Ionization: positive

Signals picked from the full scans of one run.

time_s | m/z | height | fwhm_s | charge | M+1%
507 | 241.895 | 1.7e1 | 3 | - | -
507 | 201.016 | 7.1e0 | 6 | - | -
507 | 117.963 | 5.2e0 | 7 | - | -
508 | 143.966 | 1.2e1 | 6 | - | -
508 | 113.020 | 9.1e0 | 4 | - | -
508 | 100.017 | 5.9e0 | 6 | - | -
509 | 131.975 | 6.1e0 | 4 | - | -
509 | 149.960 | 6.1e0 | 4 | - | -
509 | 169.979 | 1.5e1 | 3 | - | -
509 | 158.008 | 1.4e1 | 3 | - | -
509 | 208.944 | 8.1e0 | 4 | - | -
509 | 199.989 | 6.1e0 | 8 | - | -
509 | 299.251 | 3.0e0 | 6 | - | -
511 | 110.019 | 2.8e1 | 30 | - | -
511 | 111.523 | 1.4e1 | 7 | - | -
511 | 141.963 | 3.8e1 | 6 | - | -
511 | 110.525 | 5.5e0 | 9 | - | -
512 | 223.996 | 7.1e0 | 4 | - | -
512 | 145.935 | 1.3e1 | 6 | - | -
513 | 145.930 | 1.1e1 | 8 | - | -
513 | 100.011 | 6.1e0 | 7 | - | -
514 | 110.024 | 2.2e1 | 4 | - | -
514 | 158.003 | 1.5e1 | 7 | - | -
514 | 172.000 | 1.4e1 | 3 | - | -
515 | 258.900 | 8.1e0 | 3 | - | -
515 | 128.031 | 3.7e0 | 4 | - | -
516 | 130.010 | 7.5e0 | 5 | - | -
517 | 117.963 | 9.1e0 | 6 | - | -
517 | 199.996 | 6.1e0 | 4 | - | -
517 | 165.989 | 8.1e0 | 6 | - | -
518 | 101.506 | 7.1e0 | 5 | - | -
518 | 119.959 | 4.1e0 | 5 | - | -
518 | 159.961 | 9.1e0 | 5 | - | -
518 | 213.895 | 4.1e0 | 2 | - | -
519 | 156.965 | 1.3e1 | 5 | - | -
519 | 275.906 | 5.1e0 | 5 | - | -
519 | 130.004 | 5.1e0 | 4 | - | -
519 | 153.017 | 3.0e0 | 5 | - | -
520 | 139.994 | 1.9e1 | 4 | - | -
520 | 111.518 | 1.1e1 | 5 | - | -
520 | 140.998 | 9.1e0 | 8 | - | -
521 | 223.981 | 6.1e0 | 3 | - | -
521 | 149.025 | 4.1e0 | 3 | - | -
521 | 100.967 | 3.0e0 | 4 | - | -
521 | 145.933 | 1.0e1 | 5 | - | -
521 | 101.011 | 6.1e0 | 2 | - | -
522 | 169.982 | 1.6e1 | 6 | - | -
522 | 130.013 | 1.1e1 | 7 | - | -
522 | 163.993 | 4.1e0 | 3 | - | -
523 | 161.987 | 4.1e0 | 4 | - | -
523 | 159.967 | 1.2e1 | 4 | - | -
524 | 112.960 | 1.4e1 | 4 | - | -
524 | 126.965 | 8.1e0 | 5 | - | -
525 | 111.985 | 2.4e1 | 7 | - | -
525 | 102.016 | 8.1e0 | 3 | - | -
525 | 101.508 | 4.1e0 | 3 | - | -
525 | 147.967 | 4.1e0 | 4 | - | -
525 | 321.915 | 3.0e0 | 4 | - | -
526 | 138.992 | 4.1e0 | 5 | - | -
526 | 113.018 | 1.1e1 | 7 | - | -
527 | 112.522 | 9.1e0 | 7 | - | -
527 | 101.015 | 5.1e0 | 3 | - | -
527 | 144.986 | 5.1e0 | 4 | - | -
528 | 169.977 | 1.6e1 | 5 | - | -
528 | 114.969 | 1.1e1 | 5 | - | -
529 | 111.986 | 1.7e1 | 4 | - | -
529 | 110.021 | 2.3e1 | 8 | - | -
529 | 109.519 | 3.0e0 | 4 | - | -
530 | 184.984 | 1.9e1 | 6 | - | -
530 | 139.990 | 1.8e1 | 2 | - | -
530 | 143.961 | 1.2e1 | 4 | - | -
531 | 101.505 | 5.1e0 | 8 | - | -
531 | 182.976 | 1.9e1 | 3 | - | -
531 | 156.972 | 1.5e1 | 5 | - | -
531 | 117.932 | 5.1e0 | 4 | - | -
532 | 112.962 | 1.7e1 | 7 | - | -
533 | 126.960 | 7.1e0 | 5 | - | -
533 | 100.511 | 1.9e1 | 24 | - | -
533 | 129.965 | 4.4e0 | 4 | - | -
534 | 145.933 | 1.2e1 | 5 | - | -
534 | 137.988 | 3.0e0 | 4 | - | -
535 | 169.983 | 1.6e1 | 4 | - | -
535 | 144.990 | 4.1e0 | 4 | - | -
535 | 153.018 | 4.1e0 | 7 | - | -
535 | 114.017 | 4.1e0 | 5 | - | -
536 | 111.987 | 2.0e1 | 4 | - | -
536 | 241.894 | 1.6e1 | 4 | - | -
536 | 130.015 | 6.1e0 | 4 | - | -
536 | 147.966 | 9.8e0 | 4 | - | -
536 | 204.966 | 3.0e0 | 5 | - | -
537 | 113.015 | 7.1e0 | 4 | - | -
537 | 158.004 | 1.4e1 | 3 | - | -
537 | 102.034 | 7.1e0 | 2 | - | -
537 | 144.984 | 6.1e0 | 5 | - | -
538 | 165.991 | 7.1e0 | 17 | - | -
538 | 160.964 | 3.0e0 | 2 | - | -
539 | 112.962 | 1.4e1 | 6 | - | -
540 | 474.264 | 3.6e1 | 4 | - | -
540 | 404.211 | 3.5e1 | 5 | - | -
540 | 419.237 | 2.7e1 | 3 | - | -
540 | 466.228 | 2.4e1 | 13 | - | -
540 | 111.521 | 1.8e1 | 18 | - | -
540 | 106.075 | 4.5e0 | 4 | - | -
541 | 790.366 | 7.1e0 | 3 | - | -
541 | 111.985 | 2.3e1 | 4 | - | -
541 | 241.889 | 1.6e1 | 4 | - | -
541 | 143.959 | 1.5e1 | 6 | - | -
541 | 281.099 | 1.3e1 | 5 | - | -
541 | 119.056 | 4.1e0 | 4 | - | -
542 | 419.224 | 3.4e1 | 6 | - | -
542 | 121.067 | 3.2e1 | 7 | 1 | 12
542 | 222.047 | 2.0e0 | 4 | - | -
542 | 115.967 | 1.9e1 | 9 | - | -
542 | 184.983 | 1.5e1 | 4 | - | -
542 | 488.272 | 1.0e1 | 5 | - | -
542 | 236.935 | 5.1e0 | 6 | - | -
542 | 177.048 | 5.1e0 | 5 | - | -
542 | 129.043 | 3.0e0 | 6 | - | -
542 | 176.965 | 3.0e0 | 4 | - | -
543 | 169.981 | 1.8e1 | 4 | - | -
543 | 467.232 | 7.3e0 | 4 | - | -
543 | 288.296 | 6.1e0 | 5 | - | -
543 | 427.136 | 4.1e0 | 4 | - | -
544 | 165.991 | 7.1e0 | 17 | - | -
544 | 100.012 | 4.1e0 | 6 | - | -
544 | 171.995 | 1.2e1 | 4 | - | -
544 | 159.966 | 1.1e1 | 7 | - | -
545 | 143.965 | 1.9e1 | 5 | - | -
545 | 410.175 | 1.3e1 | 5 | - | -
545 | 113.016 | 1.2e1 | 4 | - | -
545 | 405.217 | 1.0e1 | 3 | - | -
545 | 221.060 | 2.0e0 | 3 | - | -
545 | 387.039 | 4.1e0 | 5 | - | -
546 | 112.523 | 8.1e0 | 6 | - | -
546 | 153.955 | 4.1e0 | 4 | - | -
546 | 235.003 | 3.0e0 | 3 | - | -
546 | 110.020 | 2.7e1 | 29 | - | -
546 | 158.003 | 1.7e1 | 2 | - | -
546 | 114.973 | 1.2e1 | 5 | - | -
546 | 100.018 | 7.1e0 | 6 | - | -
546 | 468.232 | 3.0e0 | 4 | - | -
547 | 109.525 | 3.0e0 | 6 | - | -
547 | 863.154 | 2.0e0 | 4 | - | -
547 | 100.510 | 1.9e1 | 5 | - | -
547 | 115.970 | 1.7e1 | 4 | - | -
547 | 434.235 | 4.1e0 | 4 | - | -
548 | 145.941 | 1.5e1 | 9 | - | -
548 | 404.208 | 2.1e1 | 4 | - | -
548 | 139.990 | 1.9e1 | 10 | - | -
548 | 267.132 | 1.7e1 | 5 | - | -
548 | 117.957 | 1.0e1 | 3 | - | -
549 | 419.238 | 2.2e1 | 8 | - | -
550 | 241.889 | 2.2e1 | 8 | - | -
550 | 154.988 | 2.0e1 | 10 | - | -
550 | 112.517 | 8.1e0 | 7 | - | -
550 | 102.135 | 7.1e0 | 2 | - | -
550 | 487.087 | 6.1e0 | 4 | - | -
550 | 138.979 | 3.0e0 | 5 | - | -
551 | 156.971 | 9.9e0 | 3 | - | -
551 | 139.030 | 3.0e0 | 5 | - | -
551 | 113.017 | 1.1e1 | 3 | - | -
552 | 110.517 | 5.1e0 | 2 | - | -
552 | 131.968 | 4.1e0 | 3 | - | -
552 | 121.068 | 1.5e1 | 4 | - | -
552 | 183.986 | 2.0e0 | 5 | - | -
553 | 141.005 | 8.1e0 | 8 | - | -
553 | 369.174 | 7.1e0 | 5 | - | -
553 | 391.282 | 4.1e0 | 3 | - | -
553 | 486.109 | 8.5e0 | 3 | - | -
553 | 288.297 | 7.9e0 | 3 | - | -
554 | 115.966 | 1.4e1 | 10 | - | -
554 | 410.170 | 8.1e0 | 5 | - | -
554 | 117.960 | 6.1e0 | 4 | - | -
555 | 112.521 | 1.0e1 | 6 | - | -
555 | 102.029 | 7.1e0 | 10 | - | -
555 | 111.945 | 3.0e0 | 4 | - | -
555 | 139.990 | 2.3e1 | 7 | - | -
555 | 149.025 | 6.1e0 | 7 | - | -
555 | 144.978 | 4.1e0 | 5 | - | -
556 | 111.984 | 2.1e1 | 9 | - | -
556 | 474.248 | 2.0e1 | 4 | - | -
556 | 267.131 | 1.6e1 | 3 | - | -
556 | 121.065 | 1.4e1 | 4 | - | -
556 | 389.194 | 1.1e1 | 6 | - | -
556 | 434.254 | 6.1e0 | 4 | - | -
557 | 117.964 | 6.2e0 | 3 | - | -
557 | 102.127 | 4.1e0 | 6 | - | -
557 | 158.003 | 1.2e1 | 4 | - | -
557 | 111.520 | 1.1e1 | 5 | - | -
557 | 281.101 | 5.1e0 | 5 | - | -
557 | 174.970 | 2.0e0 | 4 | - | -
558 | 109.025 | 6.1e0 | 3 | - | -
558 | 100.511 | 1.9e1 | 14 | - | -
558 | 284.928 | 3.0e0 | 7 | - | -
559 | 112.958 | 1.2e1 | 9 | - | -
559 | 127.965 | 5.1e0 | 4 | - | -
560 | 111.523 | 1.5e1 | 3 | - | -
560 | 241.888 | 1.7e1 | 7 | - | -
560 | 113.021 | 1.2e1 | 3 | - | -
560 | 101.076 | 4.1e0 | 4 | - | -
